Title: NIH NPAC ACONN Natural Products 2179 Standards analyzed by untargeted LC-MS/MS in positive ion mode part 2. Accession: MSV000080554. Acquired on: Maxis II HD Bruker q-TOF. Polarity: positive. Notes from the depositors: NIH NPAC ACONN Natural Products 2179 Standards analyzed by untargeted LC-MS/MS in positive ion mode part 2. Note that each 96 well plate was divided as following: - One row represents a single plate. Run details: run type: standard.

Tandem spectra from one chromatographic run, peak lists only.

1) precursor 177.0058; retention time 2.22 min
strong (>30%): 86.0026 95.0086 96.0043 104.0135 116.0052
medium (5-30%): 76.9972 77.9884 86.9928 87.9984 97.0022 105.0123 108.9969 117.0033 118.0008 125.0105 126.0087 146.0071 147.0036
weak (<5%): 89.9708 91.0525 97.9947 107.9876 135.0140 137.9965

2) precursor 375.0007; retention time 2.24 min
strong (>30%): 134.9558 152.9658 252.9995 314.9981
medium (5-30%): 78.9423 105.0334 119.0536 135.9588 147.0381 148.0504 150.9510 153.9484 166.9768 168.9626 184.9949 187.8586 192.9943 195.9727 212.1405 236.1123 244.9928 247.1140 254.0035 278.9439 296.9542 297.3662 316.0025
weak (<5%): 210.9966

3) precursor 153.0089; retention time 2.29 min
strong (>30%): 78.9945 97.0077 140.9787 141.9857
medium (5-30%): 90.9419 90.9796 100.9955 101.0133 102.0169 102.9132 104.9577 104.9952 107.9108 108.9903 109.0098 110.0188 118.0162 123.0094 132.0140 137.9554 138.9991 141.0183
weak (<5%): 79.0175 100.9406 107.0153 109.0767 120.0248 141.9645

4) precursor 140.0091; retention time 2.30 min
strong (>30%): 97.0069 99.0035
medium (5-30%): 78.9590 78.9969 79.0176 80.9930 81.0193 85.0049 86.0024 88.9970 93.0089 98.9833 119.0154 121.9903 124.9654 125.9688 126.9762 129.9634 134.9302
weak (<5%): 117.0058

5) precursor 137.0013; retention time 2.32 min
strong (>30%): 86.9925 95.0090 95.9986 104.0137
medium (5-30%): 77.9882 86.0022 97.0037 98.9834 102.9519 116.0040 125.0090
weak (<5%): 71.0038 77.9198 80.0101 87.9278 88.9669 89.9195 92.9836 95.1287 99.0029 101.9426 102.8647 107.0013 108.0187 109.9870 118.9478 120.9619 122.9608

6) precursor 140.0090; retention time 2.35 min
strong (>30%): 88.9907 97.0067 99.0033 118.9970 124.9637
medium (5-30%): 75.9350 76.9562 80.9932 88.9736 95.0056 104.9963 108.9699 108.9912 110.0090 117.0006 118.0017 122.9693 125.0808 127.9488 130.9459

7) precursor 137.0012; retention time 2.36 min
strong (>30%): 77.9869 86.9930 95.0084 95.9986 104.0137
medium (5-30%): 76.9973 86.0027 87.9975 102.9520 116.0054 125.0124
weak (<5%): 69.9896 71.9293 74.0071 74.9761 79.0203 86.9714 87.1061 89.0712 91.0833 97.0028 97.9940 99.0051 108.9990 116.9086 118.9899 130.0148 134.9458

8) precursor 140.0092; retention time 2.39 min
strong (>30%): 97.0065 99.0029 125.9702
medium (5-30%): 76.9633 78.9948 79.9841 80.9926 88.9745 88.9933 89.0257 90.9830 93.9488 101.0037 101.9965 103.9942 106.9520 108.9687 108.9905 109.0159 109.9798 111.9960 115.0157 118.9877 119.0146 123.9774 124.9623 125.0014 126.9976

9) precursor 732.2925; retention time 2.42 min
strong (>30%): 423.0826 497.0827 557.1016 654.2891 654.7896
medium (5-30%): 85.0275 97.0290 98.9737 115.0388 127.0385 145.0499 158.9954 189.0074 219.0177 231.0163 237.0269 261.0273 279.0433 291.0396 363.0563 381.0689 441.0954 498.0884 557.2660 655.2878 655.7883 693.2920 693.7929

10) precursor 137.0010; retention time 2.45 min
strong (>30%): 86.0029 86.9925 95.0087 95.9975 104.0132
medium (5-30%): 77.9861 87.9293 97.0014 107.0997 116.0047 125.0113
weak (<5%): 71.9859 81.9951 86.0445 87.0366 87.9916 94.9705 98.0021 99.0045 102.9220 102.9521 107.0043 107.1459 109.9864 116.9949 118.9358 120.9449 120.9609

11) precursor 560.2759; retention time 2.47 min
strong (>30%): 144.0940 159.1151 172.0871 187.1105 293.0924 325.1205 420.1580 455.2555 496.2268 528.2540
medium (5-30%): 105.0711 110.0591 131.0840 132.0829 146.1038 158.1028 159.0879 169.0975 190.1575 209.0371 216.1403 231.0759 325.0878 373.1807 421.1664 479.2148 511.1970 560.2823

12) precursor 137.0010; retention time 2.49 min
strong (>30%): 86.0024 86.9920 95.0096 95.9983 104.0134 116.0054
medium (5-30%): 76.9970 77.9869 87.9282 97.0070 99.0032 107.0030 113.0198 116.1348 120.9626
weak (<5%): 74.0111 77.9707 78.0916 78.1100 86.1156 86.9297 95.0803 98.0048 98.0776 118.0006 118.9986 120.9912 125.0078

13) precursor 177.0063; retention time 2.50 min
strong (>30%): 86.0021 95.0090 104.0139
medium (5-30%): 76.9986 86.9956 87.9978 96.0060 97.0030 105.0124 108.9950 116.0057 117.0033 118.0004 125.0100 126.0074
weak (<5%): 77.9900 78.9939 88.9866 90.0016 97.9943 106.0081 107.0123 127.0105 137.0033 146.0082 147.0024 147.9982 174.9857

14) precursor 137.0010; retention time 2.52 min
strong (>30%): 86.0019 86.9919 95.0086 95.9988 104.0139
medium (5-30%): 77.9867 87.9272 87.9979 97.0011 106.9973 116.0024 118.0023 125.0099
weak (<5%): 72.9360 74.9750 78.9860 87.1182 95.9589 95.9691 98.9917 99.0694 101.9975 105.0042 107.9906 109.9865 129.0073

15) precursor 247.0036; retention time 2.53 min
strong (>30%): 143.0100 153.8929 159.0060 168.9166 168.9906 171.9041 186.9270 187.0016
medium (5-30%): 79.0198 90.9022 97.0068 108.9123 125.0001 125.9724 140.9960 143.9815 170.8953 187.9302 189.9146 204.9354
weak (<5%): 81.0108 91.9067 99.0022 109.9132 123.0048 141.9814 191.9115 206.9340

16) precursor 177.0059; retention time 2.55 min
strong (>30%): 95.0080 96.0068 104.0139 116.0052
medium (5-30%): 77.9864 86.0027 86.9924 97.0030 105.0116 108.9933 117.0025 117.9995 125.0119 126.0087 146.0074 147.0055
weak (<5%): 76.9970 87.9881 91.0546 106.0109 106.9975 108.0112 109.9870 127.0002

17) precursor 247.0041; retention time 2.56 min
strong (>30%): 143.0105 143.9837 153.8930 159.0066 168.9167 168.9921 171.9041 186.9274 187.0006
medium (5-30%): 90.9026 108.9140 109.9770 124.9977 125.9720 126.9215 140.9955 154.8940 174.1409 179.0843 189.9137 204.9371
weak (<5%): 87.9043 111.9937 171.9864 188.0061 189.0019 192.1095 221.9024

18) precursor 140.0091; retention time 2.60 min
strong (>30%): 97.0070 99.0019 125.0010
medium (5-30%): 76.9641 78.9858 79.0195 80.9896 88.9907 90.9933 107.0070 109.9781 117.0152 124.9622 125.0355 126.9736 126.9953 127.9495 127.9639

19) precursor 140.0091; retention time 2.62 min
strong (>30%): 97.0059 99.0041 124.9648
medium (5-30%): 77.0161 78.9987 79.0178 80.9916 87.9979 88.9919 89.9529 94.0659 95.0325 101.9983 106.9553 109.9812 120.9522 122.9876
weak (<5%): 127.9497

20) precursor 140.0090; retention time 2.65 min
strong (>30%): 80.9881 97.0057 99.0043 119.0151 124.9627 125.9741
medium (5-30%): 78.9935 83.9575 93.9847 97.0526 106.0095 106.9942 107.9650 108.9975 115.0167 117.0175 122.9851 124.9347 127.9397

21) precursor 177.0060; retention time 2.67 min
strong (>30%): 86.0028 95.0088 96.0068 104.0142
medium (5-30%): 86.9940 87.9967 97.0041 105.0122 116.0046 117.0032 117.9996 125.0105 126.0087 147.0051
weak (<5%): 76.9963 77.9889 78.9921 91.0543 106.9997 107.9990 108.9946 109.9921 127.0040 146.0059

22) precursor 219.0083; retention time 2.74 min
strong (>30%): 143.9843 159.0061
medium (5-30%): 122.9853 140.9967 145.9712 145.9880 153.9240 158.9564 168.9494
weak (<5%): 78.9948 90.9777 91.0537 91.9412 110.9749 123.9811 125.9795 127.9797 141.9838 143.9282 143.9456 150.0039 158.0088 161.0026 171.1743 176.9826 177.0847 201.0037

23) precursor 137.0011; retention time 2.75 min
strong (>30%): 77.9864 86.9927 95.0091 95.9984 104.0149
medium (5-30%): 86.0030 97.0005 99.0059 116.0052
weak (<5%): 73.9790 76.9954 80.0112 82.0048 87.9962 90.9464 91.0512 95.9431 102.9556 105.9391 108.0110 120.9627 125.0143 134.9755

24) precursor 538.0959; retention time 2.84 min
strong (>30%): 131.0362 132.0433 160.0386 177.0418 178.0490 271.0618
medium (5-30%): 133.0461 150.0555 176.0361 179.0571 232.0251 250.0337
weak (<5%): 78.0382 105.0302 107.0452 135.0437 163.0251 177.0123 179.0248 200.0461 206.0327 227.1041 267.0725 272.0086 272.0674 289.0677 306.9598 335.1678

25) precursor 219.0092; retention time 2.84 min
strong (>30%): 159.0054
medium (5-30%): 97.0071 99.0045 140.9958 141.9917 142.9721 143.9828 158.9525 219.0124
weak (<5%): 78.9950 109.9595 116.0028 125.9731 128.9495 132.9611 138.9433 145.9744 150.9493 158.9835 159.0816 161.0035 161.9940 162.0653 164.0094 168.9624 176.9573 186.9422 188.9942

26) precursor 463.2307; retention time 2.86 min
strong (>30%): 205.0488
medium (5-30%): 149.0581 175.0388 177.0532 206.0530 215.0702 319.1205 345.1328 409.2011 427.2104 445.2240 463.2334
weak (<5%): 109.0980 119.0483 147.0437 193.0493 207.0602 216.0736 223.0609 245.0808 279.1037 295.0944 299.1265 320.1190 346.1349 395.1815 428.2159 446.2264

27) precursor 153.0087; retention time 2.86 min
strong (>30%): 78.9936 97.0068 101.0129 110.0176
medium (5-30%): 72.9357 79.0198 88.9921 104.9904 105.9198 107.9441 108.9876 119.0086 122.9678 123.0123 123.9702 127.0012 132.0108 140.9796 141.9859
weak (<5%): 90.9811 137.9229 141.0127

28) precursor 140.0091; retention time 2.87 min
strong (>30%): 78.9946 80.9910 88.9914 97.0038 99.0016 124.9991
medium (5-30%): 96.9691 109.9802 112.0398 113.0132 117.0257 119.0146 119.9597 122.9469 124.9621 126.9794 127.9509

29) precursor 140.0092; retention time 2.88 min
strong (>30%): 78.9979 80.9936 97.0076 99.0025 110.0097 124.9665
medium (5-30%): 88.9932 90.9811 92.9761 96.0049 96.9487 97.9875 108.9450 108.9674 113.0217 118.9863 119.0229 122.9760 124.9991 126.9788 129.9633

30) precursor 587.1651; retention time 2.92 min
strong (>30%): 305.0788
medium (5-30%): 145.0255 209.0988 306.0828 323.0844
weak (<5%): 97.0686 115.0593 116.0367 135.0636 148.9894 153.0065 157.0553 206.0802 232.0737 242.1199 256.1029 273.1077 283.0976 288.1180 289.0962 295.1598 314.1372 340.2322 415.1502 508.1221

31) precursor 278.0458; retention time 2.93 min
strong (>30%): 79.0202 95.0099 115.0538 116.0078 125.0109 131.0479 134.9783 195.0333
medium (5-30%): 102.8973 132.0547 146.0076 152.9904 159.0097 171.0025 177.0217 196.0334 202.0407 202.0771 203.0870 209.1011 211.0245 213.0478 219.0815 223.0297 229.0375 237.0939 251.0328 269.0443

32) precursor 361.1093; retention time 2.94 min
strong (>30%): 79.0198 179.0702
medium (5-30%): 93.0289 120.0828 121.0728 125.0893 136.0514 138.9848 145.0025 147.0418 171.0267 173.0072 173.1187 179.0323 180.1801 181.0084 184.0741 190.0317 202.0407 205.0092 210.0790 237.0898 265.0861 281.7513 285.0823 301.0943 302.0723 344.9296

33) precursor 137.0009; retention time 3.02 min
strong (>30%): 86.0014 86.9924 95.0090 95.9978 104.0142
medium (5-30%): 77.9861 102.9523 116.0052 125.0086
weak (<5%): 73.9770 76.9980 77.9017 79.0175 86.9077 87.9296 87.9884 92.9858 97.9961 100.0003 104.1425 108.0124 109.9874 117.9988 124.9686

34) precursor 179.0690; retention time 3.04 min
strong (>30%): 93.0333 97.0045 136.0512 140.0109 142.9752 159.0066 179.0704
medium (5-30%): 71.9499 78.0431 87.9963 88.9888 90.9505 91.0551 99.0039 101.0022 101.9851 105.0300 106.0368 108.0558 110.0076 119.0096 121.0304 121.0677 124.9609 137.0531 143.0078 143.9793 164.0480

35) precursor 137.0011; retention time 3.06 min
strong (>30%): 86.9923 95.0081 95.9984
medium (5-30%): 76.9977 77.9866 86.0013 86.9631 97.0023 103.9984 104.0139 109.9841 116.0060 125.0072
weak (<5%): 78.0160 87.9276 87.9943 93.0354 94.9764 96.1155 99.0055 102.9515 103.9508 106.9301 108.0082 108.9913 113.0213 120.9630 121.9566

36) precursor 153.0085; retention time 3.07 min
strong (>30%): 78.9961 97.0073 141.0152
medium (5-30%): 74.9993 88.9501 89.9040 90.9472 90.9778 96.9684 107.0005 108.9556 108.9899 110.0162 118.0189 122.9714 137.9281 138.9978 140.9759 141.9819 150.9656

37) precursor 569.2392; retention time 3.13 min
strong (>30%): 207.0653 491.2297
medium (5-30%): 149.0593 177.0551 208.0676 492.2324
weak (<5%): 123.0804 195.0647 245.0809 447.2014

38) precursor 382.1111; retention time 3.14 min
strong (>30%): 134.9783 149.0625 152.9901 154.0738 177.0530 207.0659 274.0963 295.0900 304.0995 313.1038 352.1111 364.1680
medium (5-30%): 155.0193 155.0755 183.0480 190.0535 191.0621 192.0509 210.0595 214.0828 218.0515 233.0787 249.0860 260.0918 267.0240 285.0249 286.0376 345.1689

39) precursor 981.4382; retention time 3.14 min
strong (>30%): 154.0737 207.0649 245.0577 381.1691 382.1756 448.2121 450.2401 491.2292
medium (5-30%): 155.0757 209.0705 228.1024 322.1029 451.2462 492.2316
weak (<5%): 184.1001 185.0942 245.1170 276.1113 289.0742 310.1578 348.1241 349.1277 380.1628 381.0779 381.1295 432.2291 585.2467 587.0464

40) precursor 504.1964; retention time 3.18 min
strong (>30%): 340.0947 389.1242 454.1647 472.1750 504.2026
medium (5-30%): 289.0685 322.1451 330.0921 341.0954 345.1289 362.0960 368.1299 370.1015 380.1278 388.1191 390.1242 402.1353 410.1354 416.1479 417.1511 440.1482 443.1838 446.1572 455.1674 468.1836 473.1747 486.1880 487.1808

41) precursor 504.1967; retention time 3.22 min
strong (>30%): 82.0418 106.0665 117.0735 158.9596 161.0957 200.0818 208.0655 247.1052 248.1331 266.9385 280.1735 330.0800 340.0930 345.1537 348.1445 354.9630 362.0986 366.9946 367.1769 372.1361 374.1327 389.1185 422.1414 423.0807 437.1500 464.6856 472.1822 504.1933

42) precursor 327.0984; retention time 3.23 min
strong (>30%): 215.0094 241.0253 309.0882
medium (5-30%): 81.0701 143.0259 165.0083 170.9105 171.0235 171.9906 173.9029 178.0619 183.9934 185.0345 188.9243 199.0287 199.9845 201.0321 210.0068 217.9990 225.0324 226.0087 227.0098 229.0261 239.0455 248.9304 253.0220 281.0977 291.0784

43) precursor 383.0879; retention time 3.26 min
strong (>30%): 293.0210 321.0145 336.0389 351.0636
medium (5-30%): 214.0030 250.0054 265.0249 272.0701 276.0201 277.0257 277.9997 291.0428 307.0278 319.0336 320.0422 322.0208 323.0125 352.0661 353.0608
weak (<5%): 138.0671 248.0216 261.0251 263.0031 279.0016 294.0248 309.0463 323.0695 335.0119

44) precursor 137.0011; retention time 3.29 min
strong (>30%): 77.9886 86.9923 95.0092 95.9987 104.0129
medium (5-30%): 86.0035 87.9979 91.1117 97.0019 99.0049 102.9515 107.0036 108.0080 116.0064 116.9935 125.0116
weak (<5%): 78.9923 79.0173 84.9955 85.9867 97.9951 98.1235 104.1340 109.9835 116.9064

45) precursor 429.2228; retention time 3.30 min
strong (>30%): 429.2264
medium (5-30%): 311.1612
weak (<5%): 79.0554 116.0046 125.0985 129.0732 141.0527 154.0818 159.1176 173.1228 183.1132 187.0193 189.1178 201.0960 223.0296 243.1167 245.1104 253.0875 267.0773 281.1175 289.1652 311.1267 312.1628 352.1563 366.9746 389.2263 414.9728 427.2486

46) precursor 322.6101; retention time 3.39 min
strong (>30%): 212.0683
medium (5-30%): 125.0141 125.0694 134.0205 154.0746 169.0410 175.0192 184.0762 212.0192 213.0618 219.0265 228.1097 229.0532 247.0609 251.0607 258.0733 267.0679 267.0819 289.0605 290.0554
weak (<5%): 86.0027 96.0246 157.0139 168.9112 219.0575 249.0604 253.0421 307.0795

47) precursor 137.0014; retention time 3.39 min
strong (>30%): 86.9931 95.0083 95.9974 104.0138 116.0048
medium (5-30%): 77.9878 78.9898 86.0014 97.0025 100.9876 102.9524 103.9928 106.9988 120.0023
weak (<5%): 72.9900 76.9944 80.0121 92.0571 92.9847 93.0121 99.0039 99.9338 105.0034 108.8745 110.8927 118.9506 123.9480 125.0107

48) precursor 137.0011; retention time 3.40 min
strong (>30%): 77.9871 86.0031 86.9920 95.0085 95.9984 104.0148
medium (5-30%): 76.9980 77.9020 87.0886 87.9946 97.0064 99.0064 100.0069 116.0059 125.0115
weak (<5%): 74.0108 78.0118 78.9928 85.9582 95.1251 96.8860 103.9909 104.9465 105.0052 105.9370 106.9986 107.9877 119.9169

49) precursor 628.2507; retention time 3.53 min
strong (>30%): 95.0473 266.0807 318.1103 360.1197 364.1546 384.1235 528.1647 628.2573
medium (5-30%): 119.0476 131.0851 149.0932 161.0958 175.0734 238.0900 267.0873 283.0750 293.1059 296.0895 298.1073 319.1128 332.1251 350.1383 370.1118 371.1175 375.1452 452.1873 529.1629 596.2338

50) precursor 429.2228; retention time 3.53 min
strong (>30%): 313.1780 429.2259
medium (5-30%): 176.1119 314.1763
weak (<5%): 130.0638 147.0490 148.0902 153.0903 159.0064 159.1196 165.9920 167.8372 187.1440 189.0339 222.0940 237.1182 240.1188 298.9709 299.0806 304.2626 318.1076 335.1957 363.1883 368.8214 369.2032 390.0645 406.0335 412.0581

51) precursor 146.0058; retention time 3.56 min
strong (>30%): 80.0124 86.9924 90.9465 95.0069 95.9980
medium (5-30%): 72.9290 73.9322 87.9053 88.9124 88.9575 90.8889 100.9416 104.0140 105.9338 106.9234 107.9879 108.9148 108.9572 116.9105 118.9045 123.9889 125.0091 128.9351 134.9216 134.9763 136.9188
